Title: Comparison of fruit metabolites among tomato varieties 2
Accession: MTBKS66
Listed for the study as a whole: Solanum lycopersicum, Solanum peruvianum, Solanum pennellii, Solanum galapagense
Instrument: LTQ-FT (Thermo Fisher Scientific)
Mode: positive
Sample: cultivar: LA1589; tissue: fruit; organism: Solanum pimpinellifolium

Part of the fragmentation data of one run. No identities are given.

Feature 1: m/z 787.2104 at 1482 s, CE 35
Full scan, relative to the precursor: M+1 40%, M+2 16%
mass 521.0250 | height 100 / mass 562.8607 | height 98 / mass 538.7914 | height 77 / mass 502.9335 | height 70 / mass 545.1373 | height 69 / mass 743.6061 | height 66 / mass 769.0369 | height 62 / mass 750.7324 | height 51 / mass 611.0948 | height 50 / mass 701.5580 | height 48 / mass 381.2897 | height 47 / mass 742.9688 | height 45 / mass 768.4260 | height 45 / mass 625.3078 | height 35 / mass 657.3945 | height 33 / mass 629.2890 | height 27 / mass 339.3368 | height 27 / mass 566.2099 | height 24

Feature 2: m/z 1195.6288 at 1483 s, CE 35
mass 871.8440 | height 100 / mass 724.1617 | height 58 / mass 923.5045 | height 58 / mass 1019.1509 | height 52 / mass 870.5551 | height 45 / mass 997.0349 | height 40 / mass 947.1971 | height 35 / mass 581.0502 | height 34 / mass 935.4386 | height 33 / mass 880.3699 | height 26 / mass 1032.9999 | height 26 / mass 1033.6339 | height 22 / mass 1056.8977 | height 22 / mass 772.7987 | height 19 / mass 612.3495 | height 17 / mass 699.2220 | height 12

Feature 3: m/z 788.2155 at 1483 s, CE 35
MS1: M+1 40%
mass 744.4130 | height 100 / mass 743.2866 | height 71 / mass 688.5436 | height 66 / mass 769.5402 | height 60 / mass 701.4754 | height 53 / mass 444.2390 | height 48 / mass 706.8726 | height 47 / mass 682.7371 | height 45 / mass 540.0837 | height 41 / mass 582.1317 | height 39 / mass 521.5359 | height 33 / mass 388.9877 | height 32 / mass 723.7449 | height 27 / mass 630.1780 | height 25 / mass 522.2812 | height 24 / mass 594.9011 | height 23 / mass 520.6379 | height 22 / mass 311.1295 | height 21

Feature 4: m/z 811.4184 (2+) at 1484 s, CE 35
mass 736.9382 | height 100 / mass 680.2773 | height 39 / mass 788.5145 | height 18 / mass 722.9746 | height 15 / mass 1165.4623 | height 14 / mass 681.1117 | height 11 / mass 666.5481 | height 9 / mass 793.6823 | height 8 / mass 1222.5872 | height 6 / mass 1066.4467 | height 6 / mass 1164.4441 | height 6 / mass 728.0732 | height 5 / mass 1166.4868 | height 4 / mass 1065.4257 | height 4 / mass 665.8208 | height 3 / mass 737.9550 | height 3 / mass 1221.5657 | height 2 / mass 801.8427 | height 2

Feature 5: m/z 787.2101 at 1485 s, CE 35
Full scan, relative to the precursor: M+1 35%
mass 768.8729 | height 100 / mass 521.0301 | height 93 / mass 563.0151 | height 82 / mass 538.8464 | height 69 / mass 742.9163 | height 37 / mass 743.6343 | height 32 / mass 339.2149 | height 30 / mass 658.5555 | height 29 / mass 363.2536 | height 28 / mass 503.2786 | height 27 / mass 759.8818 | height 25 / mass 625.2194 | height 23 / mass 755.5206 | height 21 / mass 638.2613 | height 21 / mass 680.0958 | height 21 / mass 526.9370 | height 19 / mass 696.6945 | height 18 / mass 273.1050 | height 16

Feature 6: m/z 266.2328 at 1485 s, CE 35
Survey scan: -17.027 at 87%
mass 237.9780 | height 100 / mass 201.9811 | height 49 / mass 166.1199 | height 14 / mass 167.0110 | height 9 / mass 222.9419 | height 9 / mass 248.2048 | height 8 / mass 174.1098 | height 6 / mass 230.1538 | height 5 / mass 203.0499 | height 5 / mass 249.0885 | height 4 / mass 138.1371 | height 4 / mass 251.0418 | height 3 / mass 239.0163 | height 3 / mass 178.1990 | height 2 / mass 213.9966 | height 2

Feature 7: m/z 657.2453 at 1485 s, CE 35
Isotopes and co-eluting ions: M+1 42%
mass 639.0798 | height 100 / mass 621.1710 | height 30 / mass 482.1113 | height 8 / mass 495.3259 | height 4 / mass 195.0927 | height 3 / mass 575.7593 | height 3 / mass 466.3064 | height 3 / mass 596.9793 | height 2

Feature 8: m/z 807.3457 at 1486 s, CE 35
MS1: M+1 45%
mass 775.1835 | height 100 / mass 757.1388 | height 28 / mass 613.1942 | height 26 / mass 645.1297 | height 25 / mass 789.2083 | height 20 / mass 684.1786 | height 12 / mass 652.2619 | height 8 / mass 739.2948 | height 4 / mass 731.3517 | height 3 / mass 721.0655 | height 3 / mass 634.3236 | height 3 / mass 666.2432 | height 2 / mass 595.2576 | height 2

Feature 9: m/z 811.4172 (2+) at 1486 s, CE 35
mass 736.8270 | height 100 / mass 680.4638 | height 53 / mass 737.5475 | height 24 / mass 788.2937 | height 20 / mass 1165.5248 | height 16 / mass 722.9600 | height 16 / mass 666.2098 | height 13 / mass 679.8345 | height 10 / mass 1066.4382 | height 8 / mass 788.9569 | height 7 / mass 793.9749 | height 6 / mass 1164.5740 | height 6 / mass 728.1368 | height 6 / mass 1222.5691 | height 6 / mass 666.9544 | height 4 / mass 1166.6478 | height 4 / mass 802.0636 | height 4 / mass 994.4708 | height 3

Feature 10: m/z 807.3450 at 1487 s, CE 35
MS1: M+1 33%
mass 775.2044 | height 100 / mass 613.1729 | height 33 / mass 645.2205 | height 25 / mass 757.1140 | height 16 / mass 789.2392 | height 11 / mass 684.1575 | height 9 / mass 652.2241 | height 7 / mass 739.2398 | height 2 / mass 522.3319 | height 2 / mass 634.3278 | height 2

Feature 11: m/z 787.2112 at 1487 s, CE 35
mass 743.4094 | height 100 / mass 768.8954 | height 70 / mass 753.8985 | height 52 / mass 521.2026 | height 50 / mass 624.6611 | height 42 / mass 539.3007 | height 31 / mass 606.8860 | height 30 / mass 297.1594 | height 29 / mass 485.1264 | height 27 / mass 544.7787 | height 27 / mass 769.5557 | height 26 / mass 563.1292 | height 26 / mass 702.2631 | height 22 / mass 383.1606 | height 21 / mass 751.1018 | height 21 / mass 315.0639 | height 21 / mass 601.7753 | height 18 / mass 742.4081 | height 17

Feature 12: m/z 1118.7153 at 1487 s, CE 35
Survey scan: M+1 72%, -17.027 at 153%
mass 956.5007 | height 100 / mass 1100.4336 | height 49 / mass 712.3306 | height 33 / mass 1074.6545 | height 33 / mass 944.1583 | height 30 / mass 794.7004 | height 29 / mass 1086.1008 | height 24 / mass 758.4691 | height 24 / mass 800.6121 | height 23 / mass 834.8069 | height 22 / mass 590.5526 | height 19 / mass 1058.6399 | height 17 / mass 896.7703 | height 15 / mass 922.0012 | height 14 / mass 914.6483 | height 11 / mass 904.1034 | height 10 / mass 954.3257 | height 10 / mass 593.2024 | height 9

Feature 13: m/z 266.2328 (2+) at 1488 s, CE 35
mass 238.0024 | height 100 / mass 202.0272 | height 43 / mass 166.1666 | height 10 / mass 173.9552 | height 7 / mass 248.0253 | height 5 / mass 222.9705 | height 5 / mass 167.2326 | height 5 / mass 249.2910 | height 4 / mass 203.0745 | height 3 / mass 195.1457 | height 2 / mass 206.6662 | height 2

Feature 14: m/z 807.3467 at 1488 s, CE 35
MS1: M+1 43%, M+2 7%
mass 775.2355 | height 100 / mass 613.2167 | height 31 / mass 645.1317 | height 19 / mass 684.1921 | height 6 / mass 757.1057 | height 6 / mass 652.2228 | height 5 / mass 789.2102 | height 3

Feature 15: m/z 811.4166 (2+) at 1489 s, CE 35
mass 736.7654 | height 100 / mass 680.2766 | height 56 / mass 737.4675 | height 36 / mass 788.6729 | height 23 / mass 1165.4679 | height 19 / mass 722.7787 | height 12 / mass 681.0423 | height 12 / mass 666.4838 | height 9 / mass 1222.5072 | height 8 / mass 794.1293 | height 7 / mass 1164.4972 | height 7 / mass 1066.4946 | height 7 / mass 723.4690 | height 7 / mass 665.8618 | height 6 / mass 802.0909 | height 6 / mass 728.2181 | height 6 / mass 1166.4856 | height 5 / mass 1221.4988 | height 4

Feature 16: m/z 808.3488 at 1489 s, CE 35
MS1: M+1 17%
mass 776.2500 | height 100 / mass 614.2286 | height 28 / mass 646.2581 | height 17 / mass 775.6098 | height 10 / mass 613.3902 | height 9 / mass 685.2615 | height 5 / mass 758.2804 | height 5 / mass 653.2732 | height 5 / mass 645.2657 | height 3 / mass 790.1534 | height 2 / mass 684.2657 | height 2

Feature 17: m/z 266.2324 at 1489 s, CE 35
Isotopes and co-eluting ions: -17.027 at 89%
mass 237.9618 | height 100 / mass 201.9671 | height 58 / mass 166.0836 | height 13 / mass 249.2135 | height 10 / mass 223.1278 | height 9 / mass 248.2126 | height 5 / mass 239.1063 | height 5 / mass 195.1144 | height 4 / mass 138.0058 | height 4 / mass 167.0389 | height 4 / mass 174.0068 | height 4 / mass 225.0683 | height 3 / mass 174.8964 | height 3

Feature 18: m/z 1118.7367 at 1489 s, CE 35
mass 1100.2422 | height 100 / mass 1086.4635 | height 45 / mass 938.1378 | height 36 / mass 711.9740 | height 30 / mass 776.8615 | height 28 / mass 732.4294 | height 24 / mass 645.0233 | height 17 / mass 1074.0768 | height 14 / mass 648.5038 | height 12 / mass 604.4675 | height 11 / mass 827.0953 | height 8 / mass 411.2592 | height 8 / mass 713.4106 | height 7 / mass 510.5412 | height 7

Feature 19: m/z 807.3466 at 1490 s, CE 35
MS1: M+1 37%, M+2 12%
mass 775.2030 | height 100 / mass 613.2056 | height 32 / mass 645.1331 | height 16 / mass 684.1032 | height 6 / mass 652.2881 | height 5 / mass 757.2549 | height 3

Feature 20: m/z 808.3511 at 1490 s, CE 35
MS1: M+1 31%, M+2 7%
mass 776.1608 | height 100 / mass 614.1767 | height 27 / mass 646.2363 | height 12 / mass 613.1297 | height 6 / mass 685.2609 | height 4 / mass 645.3404 | height 4 / mass 653.2744 | height 4 / mass 758.3249 | height 3

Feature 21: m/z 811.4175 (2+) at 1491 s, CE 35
mass 736.9778 | height 100 / mass 680.3718 | height 46 / mass 1165.5691 | height 12 / mass 666.3417 | height 12 / mass 788.3084 | height 11 / mass 722.8173 | height 9 / mass 1222.6193 | height 7 / mass 1164.5503 | height 7 / mass 1066.4592 | height 6 / mass 793.5963 | height 6 / mass 788.9504 | height 5 / mass 1166.4165 | height 5 / mass 995.5252 | height 4 / mass 681.4289 | height 4 / mass 728.0958 | height 3 / mass 1223.5804 | height 3 / mass 1221.6560 | height 3 / mass 1065.4662 | height 3

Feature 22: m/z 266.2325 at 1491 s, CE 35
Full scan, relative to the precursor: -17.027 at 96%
mass 237.9626 | height 100 / mass 201.9804 | height 50 / mass 174.0879 | height 9 / mass 167.0079 | height 8 / mass 195.0863 | height 7 / mass 166.1291 | height 6 / mass 248.1680 | height 4 / mass 257.0830 | height 4 / mass 222.9881 | height 4 / mass 249.1355 | height 3 / mass 203.1373 | height 3 / mass 196.9458 | height 2 / mass 224.8295 | height 2

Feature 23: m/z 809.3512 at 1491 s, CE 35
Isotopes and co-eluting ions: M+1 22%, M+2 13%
mass 777.2963 | height 100 / mass 615.3474 | height 18 / mass 776.4086 | height 15 / mass 614.3683 | height 12 / mass 647.1916 | height 12 / mass 613.1548 | height 5 / mass 686.2321 | height 4 / mass 646.2897 | height 4 / mass 654.2264 | height 4

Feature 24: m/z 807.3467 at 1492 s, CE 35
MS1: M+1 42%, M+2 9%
mass 775.1817 | height 100 / mass 613.2388 | height 31 / mass 645.1707 | height 13 / mass 684.1702 | height 6 / mass 652.2224 | height 5 / mass 757.2795 | height 4

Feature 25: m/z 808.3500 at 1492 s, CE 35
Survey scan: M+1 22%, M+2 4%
mass 776.1346 | height 100 / mass 614.1877 | height 27 / mass 646.2858 | height 12 / mass 613.1132 | height 6 / mass 758.2604 | height 4 / mass 653.2109 | height 4 / mass 685.1998 | height 3 / mass 645.3829 | height 3

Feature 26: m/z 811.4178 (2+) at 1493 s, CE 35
mass 736.7670 | height 100 / mass 680.2435 | height 44 / mass 737.4953 | height 33 / mass 1165.5056 | height 19 / mass 788.5889 | height 18 / mass 681.0047 | height 15 / mass 666.2034 | height 15 / mass 722.8493 | height 10 / mass 1164.5476 | height 9 / mass 1066.4861 | height 8 / mass 1222.4951 | height 8 / mass 794.0610 | height 8 / mass 728.0259 | height 7 / mass 793.3713 | height 7 / mass 1166.4783 | height 6 / mass 1065.3853 | height 5 / mass 802.6186 | height 3 / mass 308.1555 | height 3

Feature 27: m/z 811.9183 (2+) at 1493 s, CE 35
mass 737.4892 | height 100 / mass 681.0177 | height 44 / mass 736.6525 | height 34 / mass 680.2220 | height 25 / mass 788.8028 | height 19 / mass 1166.5165 | height 13 / mass 723.5121 | height 13 / mass 667.0280 | height 12 / mass 1165.5911 | height 11 / mass 666.0648 | height 7 / mass 789.4257 | height 6 / mass 793.7541 | height 6 / mass 1223.5210 | height 6 / mass 1067.5254 | height 6 / mass 794.3836 | height 6 / mass 1066.4661 | height 5 / mass 728.6386 | height 5 / mass 1222.5875 | height 5

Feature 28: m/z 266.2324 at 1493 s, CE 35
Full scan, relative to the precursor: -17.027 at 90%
mass 237.9963 | height 100 / mass 202.0498 | height 73 / mass 249.1818 | height 14 / mass 166.0246 | height 12 / mass 167.1211 | height 10 / mass 248.0907 | height 8 / mass 257.1383 | height 8 / mass 222.1411 | height 6 / mass 138.1113 | height 6 / mass 174.0690 | height 5 / mass 239.1117 | height 4 / mass 203.0402 | height 3 / mass 230.1388 | height 3 / mass 118.9448 | height 3 / mass 195.1670 | height 3 / mass 175.1262 | height 2 / mass 251.1334 | height 2

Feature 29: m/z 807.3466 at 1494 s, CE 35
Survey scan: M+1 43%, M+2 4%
mass 775.1970 | height 100 / mass 613.3303 | height 33 / mass 645.1287 | height 16 / mass 684.2286 | height 6 / mass 652.1442 | height 5 / mass 757.2936 | height 5 / mass 789.2717 | height 4 / mass 490.1862 | height 2

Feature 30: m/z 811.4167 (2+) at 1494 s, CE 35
mass 736.9501 | height 100 / mass 680.4042 | height 51 / mass 788.5836 | height 19 / mass 1165.4982 | height 16 / mass 666.4802 | height 13 / mass 722.9304 | height 13 / mass 793.7386 | height 7 / mass 1222.5674 | height 6 / mass 728.1044 | height 6 / mass 1166.5251 | height 5 / mass 1164.4570 | height 5 / mass 737.9025 | height 5 / mass 1066.4921 | height 5 / mass 1065.6746 | height 4 / mass 802.0706 | height 4 / mass 665.7671 | height 3 / mass 1221.7922 | height 3 / mass 995.5060 | height 3

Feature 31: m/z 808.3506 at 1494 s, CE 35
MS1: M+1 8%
mass 776.1302 | height 100 / mass 614.2542 | height 27 / mass 646.2121 | height 16 / mass 613.2419 | height 9 / mass 790.2134 | height 5 / mass 758.2954 | height 5 / mass 685.2173 | height 4 / mass 653.1849 | height 4 / mass 645.1879 | height 2

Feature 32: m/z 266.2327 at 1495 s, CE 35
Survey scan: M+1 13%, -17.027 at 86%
mass 237.9586 | height 100 / mass 202.0246 | height 68 / mass 166.8738 | height 11 / mass 248.2088 | height 11 / mass 174.1202 | height 8 / mass 239.0535 | height 6 / mass 166.0172 | height 6 / mass 257.7864 | height 5 / mass 249.1850 | height 5 / mass 251.0513 | height 4 / mass 206.8609 | height 3 / mass 145.1172 | height 3 / mass 220.9110 | height 2 / mass 225.1838 | height 2

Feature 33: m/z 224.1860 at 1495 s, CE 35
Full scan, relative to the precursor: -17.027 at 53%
mass 207.1022 | height 100 / mass 208.0642 | height 13 / mass 183.0783 | height 10 / mass 196.8936 | height 3 / mass 178.1570 | height 2 / mass 153.9383 | height 2

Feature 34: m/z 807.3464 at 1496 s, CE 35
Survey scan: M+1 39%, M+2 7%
mass 775.1600 | height 100 / mass 613.1516 | height 44 / mass 645.1578 | height 40 / mass 757.2930 | height 9 / mass 684.1358 | height 8 / mass 652.2167 | height 7 / mass 789.1494 | height 6 / mass 490.1661 | height 3 / mass 522.1748 | height 2

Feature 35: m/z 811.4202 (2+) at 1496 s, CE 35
mass 736.9108 | height 100 / mass 680.5736 | height 36 / mass 788.5260 | height 17 / mass 679.9659 | height 14 / mass 1165.5061 | height 14 / mass 666.3867 | height 13 / mass 722.8074 | height 11 / mass 793.9766 | height 7 / mass 1066.4033 | height 7 / mass 1164.4916 | height 6 / mass 1222.6171 | height 6 / mass 1166.5129 | height 5 / mass 793.2578 | height 4 / mass 728.0952 | height 4 / mass 723.5394 | height 3 / mass 1065.4285 | height 3 / mass 801.6736 | height 3 / mass 994.3345 | height 3

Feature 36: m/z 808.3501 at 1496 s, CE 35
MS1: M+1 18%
mass 776.2353 | height 100 / mass 614.2983 | height 47 / mass 646.2717 | height 43 / mass 758.4039 | height 13 / mass 645.1735 | height 12 / mass 613.4216 | height 11 / mass 685.1687 | height 8 / mass 790.1581 | height 7 / mass 653.1548 | height 5 / mass 780.3484 | height 4 / mass 448.1615 | height 3 / mass 757.6754 | height 3 / mass 523.2852 | height 3 / mass 652.3123 | height 2 / mass 491.1605 | height 2 / mass 612.6669 | height 2 / mass 449.1375 | height 2

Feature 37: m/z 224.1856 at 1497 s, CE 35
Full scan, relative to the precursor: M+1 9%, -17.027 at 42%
mass 207.0795 | height 100 / mass 182.9751 | height 6 / mass 208.0984 | height 6

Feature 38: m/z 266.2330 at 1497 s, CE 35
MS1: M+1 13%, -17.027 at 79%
mass 237.9941 | height 100 / mass 202.0854 | height 52 / mass 249.2670 | height 18 / mass 166.0735 | height 9 / mass 174.0695 | height 5 / mass 167.0057 | height 5 / mass 258.1168 | height 4 / mass 138.1360 | height 4 / mass 222.9072 | height 4 / mass 203.2327 | height 3

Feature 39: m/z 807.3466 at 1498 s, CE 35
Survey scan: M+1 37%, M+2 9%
mass 645.1293 | height 100 / mass 775.1718 | height 93 / mass 613.1896 | height 71 / mass 757.0616 | height 17 / mass 789.2251 | height 12 / mass 652.2853 | height 7 / mass 684.1943 | height 6 / mass 522.1652 | height 6 / mass 595.1805 | height 6 / mass 490.2630 | height 4 / mass 739.2759 | height 4 / mass 627.0614 | height 3 / mass 460.1532 | height 3 / mass 492.2026 | height 2

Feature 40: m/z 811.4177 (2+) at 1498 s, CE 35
mass 736.8054 | height 100 / mass 680.1995 | height 43 / mass 737.5909 | height 36 / mass 788.5252 | height 22 / mass 722.9899 | height 17 / mass 681.0588 | height 14 / mass 666.2288 | height 14 / mass 1165.5259 | height 14 / mass 793.5677 | height 11 / mass 1066.5173 | height 9 / mass 1222.4841 | height 8 / mass 1164.4706 | height 7 / mass 1166.5485 | height 6 / mass 802.0792 | height 5 / mass 666.9856 | height 5 / mass 727.7787 | height 4 / mass 1221.4619 | height 4 / mass 1065.4011 | height 4

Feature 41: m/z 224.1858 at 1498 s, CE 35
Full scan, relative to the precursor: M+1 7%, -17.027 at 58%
mass 207.1317 | height 100 / mass 183.0124 | height 5 / mass 208.1734 | height 4

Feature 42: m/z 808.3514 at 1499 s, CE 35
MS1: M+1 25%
mass 776.1652 | height 100 / mass 646.2062 | height 81 / mass 614.2259 | height 57 / mass 645.1795 | height 23 / mass 758.2978 | height 16 / mass 613.0408 | height 11 / mass 790.2896 | height 11 / mass 780.4137 | height 6 / mass 523.1161 | height 5 / mass 791.5217 | height 5 / mass 653.0842 | height 4 / mass 739.9777 | height 4 / mass 299.0605 | height 3 / mass 596.3277 | height 3 / mass 491.1683 | height 3 / mass 684.7181 | height 2 / mass 680.4468 | height 2

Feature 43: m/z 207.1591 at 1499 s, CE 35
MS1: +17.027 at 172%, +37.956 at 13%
mass 151.0570 | height 100 / mass 133.0965 | height 48 / mass 145.1199 | height 31 / mass 89.0529 | height 19

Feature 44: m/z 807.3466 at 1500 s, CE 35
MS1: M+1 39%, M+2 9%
mass 645.2062 | height 100 / mass 775.1602 | height 85 / mass 613.1150 | height 66 / mass 757.1819 | height 18 / mass 789.2321 | height 10 / mass 684.1619 | height 8 / mass 521.9931 | height 5 / mass 627.1180 | height 5 / mass 652.2247 | height 5 / mass 595.1855 | height 4 / mass 490.1213 | height 4 / mass 739.2203 | height 3 / mass 460.1625 | height 2

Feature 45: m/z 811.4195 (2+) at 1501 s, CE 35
mass 736.7591 | height 100 / mass 680.2425 | height 60 / mass 737.4839 | height 42 / mass 788.5331 | height 24 / mass 680.9826 | height 22 / mass 1165.5750 | height 21 / mass 666.4128 | height 16 / mass 722.7691 | height 16 / mass 1164.6954 | height 13 / mass 1066.5323 | height 10 / mass 1222.4819 | height 9 / mass 794.0652 | height 8 / mass 1166.5320 | height 6 / mass 793.4633 | height 6 / mass 723.4852 | height 5 / mass 1065.5017 | height 5 / mass 728.5455 | height 5 / mass 802.4330 | height 5

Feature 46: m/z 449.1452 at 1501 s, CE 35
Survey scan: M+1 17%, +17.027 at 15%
mass 430.3878 | height 100 / mass 431.2602 | height 88 / mass 421.2113 | height 74 / mass 313.3068 | height 29 / mass 287.1104 | height 27 / mass 413.2291 | height 24 / mass 286.3423 | height 23 / mass 195.1232 | height 21 / mass 296.1969 | height 20 / mass 284.0205 | height 19 / mass 390.2633 | height 17 / mass 367.6787 | height 16 / mass 155.1251 | height 16 / mass 285.0987 | height 13 / mass 432.1085 | height 13 / mass 345.8496 | height 13 / mass 209.1164 | height 10 / mass 400.7308 | height 9

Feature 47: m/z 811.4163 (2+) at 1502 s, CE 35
mass 736.9109 | height 100 / mass 680.2736 | height 38 / mass 788.3517 | height 14 / mass 1165.5283 | height 14 / mass 680.9755 | height 11 / mass 723.0646 | height 11 / mass 666.4473 | height 10 / mass 793.6519 | height 9 / mass 789.0489 | height 7 / mass 1166.4985 | height 7 / mass 1066.4824 | height 6 / mass 1222.5426 | height 6 / mass 1164.4634 | height 6 / mass 728.5203 | height 5 / mass 665.8032 | height 5 / mass 1065.3871 | height 4 / mass 1221.5721 | height 4 / mass 995.4148 | height 3

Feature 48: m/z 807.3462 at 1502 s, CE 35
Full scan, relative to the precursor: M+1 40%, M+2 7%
mass 775.1901 | height 100 / mass 645.0961 | height 79 / mass 613.1916 | height 63 / mass 757.1714 | height 33 / mass 789.1859 | height 19 / mass 652.1918 | height 7 / mass 595.3459 | height 6 / mass 739.2541 | height 4 / mass 683.8195 | height 4 / mass 489.9716 | height 4 / mass 492.2941 | height 4 / mass 684.4802 | height 3 / mass 522.3097 | height 3 / mass 666.2593 | height 3 / mass 627.3709 | height 3 / mass 695.3872 | height 3 / mass 731.2171 | height 3 / mass 448.1999 | height 3

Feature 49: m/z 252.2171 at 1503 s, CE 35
mass 207.0902 | height 100

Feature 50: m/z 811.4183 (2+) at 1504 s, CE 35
mass 736.7509 | height 100 / mass 680.2355 | height 56 / mass 737.5534 | height 32 / mass 788.5556 | height 23 / mass 1165.5374 | height 22 / mass 681.0182 | height 14 / mass 722.8404 | height 11 / mass 1164.5604 | height 10 / mass 666.5969 | height 10 / mass 793.6923 | height 10 / mass 1066.4833 | height 7 / mass 1166.4944 | height 7 / mass 1222.4900 | height 6 / mass 723.6162 | height 6 / mass 1065.4563 | height 6 / mass 728.4736 | height 4 / mass 794.3514 | height 4 / mass 1221.5267 | height 4

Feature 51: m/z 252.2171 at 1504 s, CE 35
mass 207.1185 | height 100

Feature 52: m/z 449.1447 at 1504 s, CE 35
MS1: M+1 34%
mass 287.1857 | height 100 / mass 431.3332 | height 70 / mass 313.2703 | height 61 / mass 421.2300 | height 60 / mass 430.3771 | height 33 / mass 367.4336 | height 30 / mass 405.4645 | height 20 / mass 154.8965 | height 16 / mass 284.1795 | height 16 / mass 380.2084 | height 14 / mass 408.1469 | height 13 / mass 437.2247 | height 13 / mass 409.6673 | height 13 / mass 358.1411 | height 12 / mass 297.2153 | height 12 / mass 363.0325 | height 11 / mass 336.0504 | height 10 / mass 413.1029 | height 9

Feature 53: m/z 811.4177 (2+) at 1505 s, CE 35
mass 736.9664 | height 100 / mass 680.5454 | height 37 / mass 1165.4912 | height 15 / mass 722.9130 | height 14 / mass 666.4172 | height 14 / mass 788.2935 | height 11 / mass 679.9091 | height 11 / mass 793.5054 | height 9 / mass 1164.4048 | height 7 / mass 1222.5461 | height 6 / mass 728.1058 | height 6 / mass 1166.5494 | height 6 / mass 1066.5190 | height 6 / mass 788.9713 | height 5 / mass 1065.4136 | height 4 / mass 995.4575 | height 3 / mass 1221.6323 | height 3 / mass 738.0389 | height 3

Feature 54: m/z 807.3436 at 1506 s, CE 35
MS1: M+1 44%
mass 775.1881 | height 100 / mass 757.2611 | height 81 / mass 789.1431 | height 49 / mass 645.1298 | height 34 / mass 613.2639 | height 29 / mass 652.2361 | height 14 / mass 684.1251 | height 9 / mass 739.0428 | height 7 / mass 666.2335 | height 7 / mass 634.2108 | height 6 / mass 731.2823 | height 6 / mass 721.3231 | height 3 / mass 522.1472 | height 3 / mass 608.2561 | height 3 / mass 695.2991 | height 3 / mass 771.1778 | height 3 / mass 713.2607 | height 3 / mass 612.5932 | height 2

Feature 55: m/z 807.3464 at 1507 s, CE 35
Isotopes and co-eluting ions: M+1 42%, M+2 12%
mass 775.0969 | height 100 / mass 757.1703 | height 62 / mass 789.1661 | height 45 / mass 645.1142 | height 36 / mass 613.2618 | height 35 / mass 652.1501 | height 8 / mass 739.2040 | height 8 / mass 684.1521 | height 8 / mass 666.2631 | height 6 / mass 731.2983 | height 6 / mass 721.1558 | height 5 / mass 634.2213 | height 4 / mass 490.2203 | height 4 / mass 695.1724 | height 4 / mass 636.3746 | height 3 / mass 771.2195 | height 3 / mass 608.4594 | height 2

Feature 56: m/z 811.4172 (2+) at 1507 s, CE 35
mass 736.7627 | height 100 / mass 680.2459 | height 51 / mass 737.4992 | height 41 / mass 680.9877 | height 21 / mass 1165.4711 | height 20 / mass 788.5708 | height 20 / mass 723.0076 | height 20 / mass 666.3012 | height 15 / mass 1164.4949 | height 9 / mass 793.6603 | height 9 / mass 1222.4792 | height 9 / mass 1066.6277 | height 7 / mass 1166.4998 | height 6 / mass 802.1408 | height 5 / mass 1065.4641 | height 5 / mass 727.7883 | height 4 / mass 456.2225 | height 4 / mass 308.1123 | height 3

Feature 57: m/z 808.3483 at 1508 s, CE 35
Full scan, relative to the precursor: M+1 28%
mass 776.1322 | height 100 / mass 758.1622 | height 67 / mass 790.0800 | height 37 / mass 646.3509 | height 32 / mass 614.2167 | height 32 / mass 645.6080 | height 23 / mass 613.3099 | height 11 / mass 653.2809 | height 11 / mass 740.2012 | height 10 / mass 685.2324 | height 8 / mass 696.2344 | height 6 / mass 722.1647 | height 6 / mass 667.2862 | height 6 / mass 772.2790 | height 5 / mass 635.3953 | height 5 / mass 684.5249 | height 4 / mass 732.3365 | height 4 / mass 780.4077 | height 3

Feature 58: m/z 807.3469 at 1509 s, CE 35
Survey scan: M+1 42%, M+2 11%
mass 775.2513 | height 100 / mass 645.1209 | height 61 / mass 757.1310 | height 55 / mass 613.2601 | height 52 / mass 789.2228 | height 30 / mass 684.1357 | height 13 / mass 739.1628 | height 9 / mass 652.2704 | height 9 / mass 731.2878 | height 6 / mass 721.1970 | height 5 / mass 666.2079 | height 5 / mass 490.1277 | height 4 / mass 634.1533 | height 4 / mass 522.0309 | height 3 / mass 595.1169 | height 3 / mass 695.2629 | height 3 / mass 624.1437 | height 2 / mass 771.3228 | height 2

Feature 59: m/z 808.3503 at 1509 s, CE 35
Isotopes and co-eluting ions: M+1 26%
mass 776.2463 | height 100 / mass 646.1656 | height 63 / mass 614.2935 | height 52 / mass 758.3738 | height 42 / mass 790.1818 | height 32 / mass 613.3539 | height 21 / mass 645.2791 | height 19 / mass 757.7410 | height 17 / mass 775.3358 | height 15 / mass 653.1448 | height 11 / mass 740.1898 | height 11 / mass 685.1939 | height 9 / mass 684.3895 | height 5 / mass 789.4683 | height 4 / mass 667.2318 | height 4 / mass 772.1919 | height 4 / mass 722.0549 | height 3 / mass 635.3268 | height 3

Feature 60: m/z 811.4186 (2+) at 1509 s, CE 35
mass 736.7825 | height 100 / mass 680.4285 | height 55 / mass 737.5010 | height 37 / mass 788.4084 | height 19 / mass 666.4384 | height 19 / mass 1165.5088 | height 18 / mass 679.8029 | height 11 / mass 793.7059 | height 11 / mass 722.8146 | height 10 / mass 1066.5271 | height 8 / mass 789.0368 | height 8 / mass 1164.5105 | height 8 / mass 728.0190 | height 7 / mass 1222.6201 | height 6 / mass 1166.5382 | height 6 / mass 723.5270 | height 6 / mass 681.4007 | height 5 / mass 1065.4906 | height 5

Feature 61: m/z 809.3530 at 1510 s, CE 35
mass 777.2457 | height 100 / mass 647.1482 | height 73 / mass 615.2730 | height 67 / mass 791.2814 | height 47 / mass 759.2990 | height 43 / mass 646.1647 | height 32 / mass 614.1794 | height 26 / mass 776.2280 | height 23 / mass 612.9278 | height 21 / mass 780.4127 | height 18 / mass 758.4189 | height 15 / mass 645.2036 | height 13 / mass 790.5921 | height 12 / mass 781.2525 | height 11 / mass 686.2581 | height 10 / mass 741.2800 | height 9 / mass 680.1235 | height 8 / mass 685.2297 | height 8

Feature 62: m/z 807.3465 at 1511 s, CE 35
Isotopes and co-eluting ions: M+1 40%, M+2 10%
mass 775.2387 | height 100 / mass 645.1841 | height 85 / mass 613.1713 | height 75 / mass 757.1583 | height 38 / mass 789.1588 | height 25 / mass 652.2192 | height 9 / mass 684.0970 | height 9 / mass 739.2386 | height 6 / mass 522.1853 | height 4 / mass 490.1158 | height 4 / mass 634.1823 | height 4 / mass 448.2225 | height 3 / mass 731.2890 | height 3 / mass 595.3209 | height 3 / mass 721.1161 | height 2 / mass 666.2352 | height 2 / mass 636.1249 | height 2

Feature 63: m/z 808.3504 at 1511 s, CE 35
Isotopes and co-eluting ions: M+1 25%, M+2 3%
mass 776.3027 | height 100 / mass 646.2274 | height 87 / mass 614.2217 | height 76 / mass 758.3221 | height 42 / mass 790.2892 | height 31 / mass 775.6683 | height 31 / mass 613.4019 | height 30 / mass 645.3472 | height 27 / mass 685.2085 | height 11 / mass 653.2549 | height 9 / mass 740.1859 | height 8 / mass 732.2830 | height 5 / mass 757.3281 | height 4 / mass 722.2799 | height 4 / mass 491.2060 | height 4 / mass 667.2110 | height 4 / mass 789.6677 | height 3 / mass 635.2125 | height 3

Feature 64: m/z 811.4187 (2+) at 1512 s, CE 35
mass 736.8441 | height 100 / mass 680.2273 | height 48 / mass 737.5822 | height 26 / mass 788.4247 | height 22 / mass 1165.5514 | height 19 / mass 680.9767 | height 16 / mass 722.8563 | height 12 / mass 666.4927 | height 12 / mass 1164.6492 | height 9 / mass 1166.6084 | height 7 / mass 793.7074 | height 7 / mass 1066.5439 | height 7 / mass 1222.6107 | height 6 / mass 802.1493 | height 5 / mass 723.6779 | height 5 / mass 728.4955 | height 5 / mass 1221.7310 | height 5 / mass 995.3856 | height 4

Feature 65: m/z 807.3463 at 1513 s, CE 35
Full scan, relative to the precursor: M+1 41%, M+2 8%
mass 645.0923 | height 100 / mass 775.2562 | height 94 / mass 613.2549 | height 89 / mass 757.2824 | height 32 / mass 789.1889 | height 21 / mass 774.6282 | height 12 / mass 684.1306 | height 11 / mass 652.2358 | height 9 / mass 739.2040 | height 5 / mass 595.2226 | height 4 / mass 490.1596 | height 4 / mass 492.1136 | height 4 / mass 522.3420 | height 3 / mass 731.1342 | height 3 / mass 448.2139 | height 3 / mass 666.1491 | height 2 / mass 634.1514 | height 2 / mass 721.2422 | height 2

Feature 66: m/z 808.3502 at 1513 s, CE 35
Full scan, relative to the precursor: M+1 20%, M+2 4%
mass 776.2097 | height 100 / mass 614.1763 | height 93 / mass 646.2629 | height 93 / mass 758.2888 | height 39 / mass 790.2110 | height 27 / mass 645.3297 | height 27 / mass 613.1324 | height 25 / mass 775.5705 | height 17 / mass 685.2151 | height 10 / mass 740.2036 | height 8 / mass 523.0275 | height 8 / mass 653.2430 | height 6 / mass 780.3926 | height 4 / mass 491.3715 | height 4 / mass 596.2432 | height 4 / mass 684.1602 | height 3 / mass 757.5692 | height 3 / mass 732.1852 | height 3

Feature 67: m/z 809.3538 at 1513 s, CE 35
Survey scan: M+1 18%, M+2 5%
mass 777.3124 | height 100 / mass 647.2090 | height 70 / mass 615.2271 | height 63 / mass 791.2158 | height 31 / mass 646.1370 | height 28 / mass 759.2673 | height 25 / mass 776.5919 | height 24 / mass 614.2023 | height 24 / mass 780.5418 | height 18 / mass 645.1116 | height 13 / mass 613.0755 | height 12 / mass 685.9604 | height 11 / mass 773.1369 | height 9 / mass 680.2663 | height 8 / mass 491.2702 | height 7 / mass 735.3778 | height 7 / mass 741.3420 | height 7 / mass 781.5445 | height 6

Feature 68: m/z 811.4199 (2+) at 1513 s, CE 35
mass 737.0645 | height 100 / mass 680.3748 | height 54 / mass 736.4577 | height 15 / mass 1165.5537 | height 13 / mass 788.2888 | height 12 / mass 722.9232 | height 12 / mass 666.1646 | height 9 / mass 793.6337 | height 9 / mass 1222.6005 | height 7 / mass 1164.4946 | height 7 / mass 789.0185 | height 6 / mass 728.0699 | height 6 / mass 1166.5824 | height 6 / mass 1066.4822 | height 6 / mass 737.9396 | height 4 / mass 802.1020 | height 4 / mass 1065.3610 | height 3 / mass 794.4485 | height 3

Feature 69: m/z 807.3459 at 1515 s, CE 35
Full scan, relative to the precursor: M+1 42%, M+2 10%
mass 645.1508 | height 100 / mass 775.2503 | height 89 / mass 613.2700 | height 79 / mass 757.1411 | height 28 / mass 789.3306 | height 16 / mass 684.0881 | height 11 / mass 652.2764 | height 6 / mass 739.3159 | height 6 / mass 489.9988 | height 6 / mass 522.3587 | height 5 / mass 448.3036 | height 4 / mass 634.2349 | height 4 / mass 476.8871 | height 3 / mass 731.1977 | height 2 / mass 492.1266 | height 2 / mass 666.2396 | height 2 / mass 721.2846 | height 2

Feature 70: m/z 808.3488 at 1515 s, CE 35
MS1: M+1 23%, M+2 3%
mass 646.1343 | height 100 / mass 776.2872 | height 86 / mass 614.2345 | height 77 / mass 758.1185 | height 37 / mass 790.1138 | height 29 / mass 613.1872 | height 20 / mass 645.1738 | height 18 / mass 775.6306 | height 13 / mass 685.1133 | height 11 / mass 740.2630 | height 8 / mass 780.4304 | height 5 / mass 489.9824 | height 4 / mass 653.1633 | height 4 / mass 791.1531 | height 4 / mass 522.0899 | height 3 / mass 523.2708 | height 3 / mass 634.5129 | height 3 / mass 772.1260 | height 3

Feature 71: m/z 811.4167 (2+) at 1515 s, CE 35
mass 736.9328 | height 100 / mass 680.2548 | height 40 / mass 788.3096 | height 16 / mass 1165.5105 | height 15 / mass 681.0192 | height 13 / mass 722.8828 | height 12 / mass 788.9935 | height 10 / mass 793.6564 | height 8 / mass 666.2198 | height 8 / mass 1066.5210 | height 8 / mass 1164.5188 | height 7 / mass 1222.5553 | height 6 / mass 1166.5938 | height 5 / mass 728.0244 | height 5 / mass 666.8789 | height 4 / mass 737.9549 | height 4 / mass 1065.4822 | height 4 / mass 1221.5474 | height 4

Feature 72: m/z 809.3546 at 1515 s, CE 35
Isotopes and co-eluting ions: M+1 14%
mass 776.1469 | height 100 / mass 646.2347 | height 88 / mass 791.2901 | height 86 / mass 777.1704 | height 80 / mass 614.0679 | height 70 / mass 647.2144 | height 67 / mass 780.4929 | height 56 / mass 615.1427 | height 41 / mass 790.1411 | height 39 / mass 759.2739 | height 35 / mass 781.3145 | height 29 / mass 758.2447 | height 29 / mass 680.3207 | height 25 / mass 645.1676 | height 25 / mass 792.4733 | height 18 / mass 613.1469 | height 17 / mass 654.1337 | height 16 / mass 663.4818 | height 15

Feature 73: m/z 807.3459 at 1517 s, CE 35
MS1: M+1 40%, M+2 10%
mass 775.2925 | height 100 / mass 645.0791 | height 77 / mass 613.2624 | height 68 / mass 757.1610 | height 52 / mass 789.2524 | height 32 / mass 684.1495 | height 12 / mass 652.2647 | height 8 / mass 731.1321 | height 6 / mass 666.2116 | height 5 / mass 595.3811 | height 4 / mass 448.2347 | height 4 / mass 738.9248 | height 3 / mass 373.1495 | height 3 / mass 739.5784 | height 2 / mass 522.1714 | height 2 / mass 521.1381 | height 2 / mass 721.0363 | height 2

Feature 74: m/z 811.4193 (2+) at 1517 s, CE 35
mass 736.7590 | height 100 / mass 680.2365 | height 56 / mass 737.4940 | height 39 / mass 788.5333 | height 22 / mass 680.9774 | height 22 / mass 1165.5175 | height 21 / mass 722.7448 | height 13 / mass 666.1624 | height 12 / mass 1164.5291 | height 9 / mass 728.0524 | height 9 / mass 1222.5911 | height 8 / mass 794.0445 | height 8 / mass 1066.4974 | height 8 / mass 1166.4626 | height 8 / mass 723.5673 | height 7 / mass 801.8613 | height 6 / mass 1065.4604 | height 5 / mass 793.3799 | height 4
